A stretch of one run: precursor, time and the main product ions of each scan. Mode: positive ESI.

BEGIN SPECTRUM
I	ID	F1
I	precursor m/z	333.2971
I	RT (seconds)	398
Ion m/z  Int.
105.033  275
106.035  23
149.060  999
150.063  125
179.004  35
197.015  55
215.022  71
216.026  18
267.054  21
285.062  34
END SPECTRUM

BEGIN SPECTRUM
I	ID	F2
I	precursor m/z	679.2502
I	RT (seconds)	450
Ion m/z  Int.
243.102  11
337.105  512
338.108  92
365.137  999
366.138  219
367.143  36
END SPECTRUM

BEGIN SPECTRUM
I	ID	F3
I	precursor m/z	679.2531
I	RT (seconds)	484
Ion m/z  Int.
337.105  513
338.108  92
339.113  17
365.039  10
365.136  999
366.139  214
367.142  31
END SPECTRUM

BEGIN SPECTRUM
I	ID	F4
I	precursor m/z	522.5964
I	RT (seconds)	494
Ion m/z  Int.
337.104  119
522.598  999
END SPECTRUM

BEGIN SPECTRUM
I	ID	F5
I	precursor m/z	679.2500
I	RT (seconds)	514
Ion m/z  Int.
337.105  525
338.108  92
339.112  18
365.136  999
366.139  199
367.144  34
END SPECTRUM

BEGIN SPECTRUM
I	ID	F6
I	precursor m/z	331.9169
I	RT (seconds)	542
Ion m/z  Int.
105.034  142
149.059  999
150.063  111
214.873  36
END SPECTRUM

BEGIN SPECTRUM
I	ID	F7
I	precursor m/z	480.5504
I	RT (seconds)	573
Ion m/z  Int.
212.164  49
337.104  107
338.113  59
480.551  999
END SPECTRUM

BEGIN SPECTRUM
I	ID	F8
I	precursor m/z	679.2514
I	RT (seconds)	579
Ion m/z  Int.
337.016  12
337.104  570
338.108  113
365.078  24
365.136  999
366.139  215
367.144  32
END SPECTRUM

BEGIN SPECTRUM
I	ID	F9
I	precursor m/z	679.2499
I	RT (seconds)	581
Ion m/z  Int.
243.100  10
337.104  457
338.109  95
339.105  14
365.136  999
366.139  239
367.144  30
END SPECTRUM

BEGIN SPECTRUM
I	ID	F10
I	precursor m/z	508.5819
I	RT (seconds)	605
Ion m/z  Int.
336.812  41
337.104  32
489.809  34
505.324  37
508.581  999
END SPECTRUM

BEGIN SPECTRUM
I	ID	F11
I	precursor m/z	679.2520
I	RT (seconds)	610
Ion m/z  Int.
337.105  481
338.109  80
365.047  13
365.136  999
366.140  182
367.144  23
END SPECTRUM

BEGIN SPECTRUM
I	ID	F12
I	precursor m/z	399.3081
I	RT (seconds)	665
Ion m/z  Int.
115.963  136
117.967  43
397.291  48
399.309  999
END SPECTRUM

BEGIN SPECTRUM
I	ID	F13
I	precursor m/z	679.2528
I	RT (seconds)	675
Ion m/z  Int.
243.098  10
337.104  500
338.107  113
339.115  16
339.279  16
365.135  999
366.139  223
367.143  29
368.147  14
677.486  12
END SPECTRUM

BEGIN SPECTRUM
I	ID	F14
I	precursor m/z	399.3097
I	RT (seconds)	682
Ion m/z  Int.
115.965  57
116.975  38
117.962  34
133.971  47
191.146  40
248.073  87
352.680  105
353.677  33
399.308  999
END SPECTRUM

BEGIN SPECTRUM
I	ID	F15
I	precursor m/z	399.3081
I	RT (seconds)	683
Ion m/z  Int.
115.963  61
133.973  53
248.073  68
337.101  45
352.683  55
353.182  44
399.309  999
END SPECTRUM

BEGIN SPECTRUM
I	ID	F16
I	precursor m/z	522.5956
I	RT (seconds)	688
Ion m/z  Int.
115.963  46
117.959  58
133.975  44
185.012  51
189.005  106
191.002  47
270.320  43
337.165  43
520.584  79
522.596  999
END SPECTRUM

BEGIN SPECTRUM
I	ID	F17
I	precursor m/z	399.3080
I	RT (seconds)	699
Ion m/z  Int.
115.963  100
117.960  33
133.975  42
399.309  999
END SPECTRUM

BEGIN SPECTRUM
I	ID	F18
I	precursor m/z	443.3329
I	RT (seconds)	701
Ion m/z  Int.
133.974  43
177.028  50
179.068  91
259.036  94
315.097  129
333.104  46
389.173  187
443.334  999
END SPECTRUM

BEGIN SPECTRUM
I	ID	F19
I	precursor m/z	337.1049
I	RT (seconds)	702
Ion m/z  Int.
115.965  40
116.973  43
335.185  134
337.103  999
END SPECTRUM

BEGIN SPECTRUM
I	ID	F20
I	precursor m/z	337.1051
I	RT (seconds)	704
Ion m/z  Int.
115.964  60
117.959  35
335.182  133
337.105  999
END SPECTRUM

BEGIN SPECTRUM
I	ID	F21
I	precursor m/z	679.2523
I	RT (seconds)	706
Ion m/z  Int.
133.980  14
337.106  591
338.111  134
339.113  16
365.137  999
366.139  222
367.141  44
END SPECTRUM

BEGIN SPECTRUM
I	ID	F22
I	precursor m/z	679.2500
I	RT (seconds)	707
Ion m/z  Int.
243.099  14
337.104  512
338.108  116
365.136  999
366.139  246
367.146  26
END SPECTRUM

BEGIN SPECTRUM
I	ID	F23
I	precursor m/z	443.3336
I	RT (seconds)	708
Ion m/z  Int.
177.031  93
179.068  153
259.035  66
315.098  67
333.109  97
343.167  61
371.162  66
389.169  161
441.317  84
443.335  999
END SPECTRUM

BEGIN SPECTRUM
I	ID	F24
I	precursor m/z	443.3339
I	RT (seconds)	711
Ion m/z  Int.
179.068  92
259.034  96
287.098  53
315.098  137
333.107  80
337.107  64
343.166  54
371.161  60
389.171  136
443.334  999
END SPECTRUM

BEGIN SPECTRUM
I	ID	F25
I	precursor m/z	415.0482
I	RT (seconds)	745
Ion m/z  Int.
105.034  362
149.060  999
150.064  114
150.985  130
168.994  63
195.008  82
212.984  82
230.997  51
239.000  169
283.026  259
END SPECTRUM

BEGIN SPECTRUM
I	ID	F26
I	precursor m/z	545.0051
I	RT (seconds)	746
Ion m/z  Int.
149.060  305
215.024  243
267.051  177
285.064  267
337.105  465
371.083  148
399.075  999
400.078  310
417.087  740
418.087  201
END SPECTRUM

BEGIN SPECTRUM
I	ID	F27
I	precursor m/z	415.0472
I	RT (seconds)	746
Ion m/z  Int.
105.033  380
149.059  999
150.061  115
150.984  115
168.995  62
195.009  104
212.983  134
239.001  199
265.016  70
283.027  236
END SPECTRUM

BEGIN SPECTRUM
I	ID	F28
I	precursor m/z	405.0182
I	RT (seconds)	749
Ion m/z  Int.
95.052  48
105.034  465
149.060  999
150.063  153
195.011  43
212.985  82
246.804  52
274.806  44
308.805  54
336.803  41
END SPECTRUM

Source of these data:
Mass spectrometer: maXis
Study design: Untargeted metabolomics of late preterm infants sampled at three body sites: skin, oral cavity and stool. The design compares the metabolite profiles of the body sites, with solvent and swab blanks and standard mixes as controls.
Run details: method: C18 RP-UPLC maXis Impact positive mode; run type: blank
Repository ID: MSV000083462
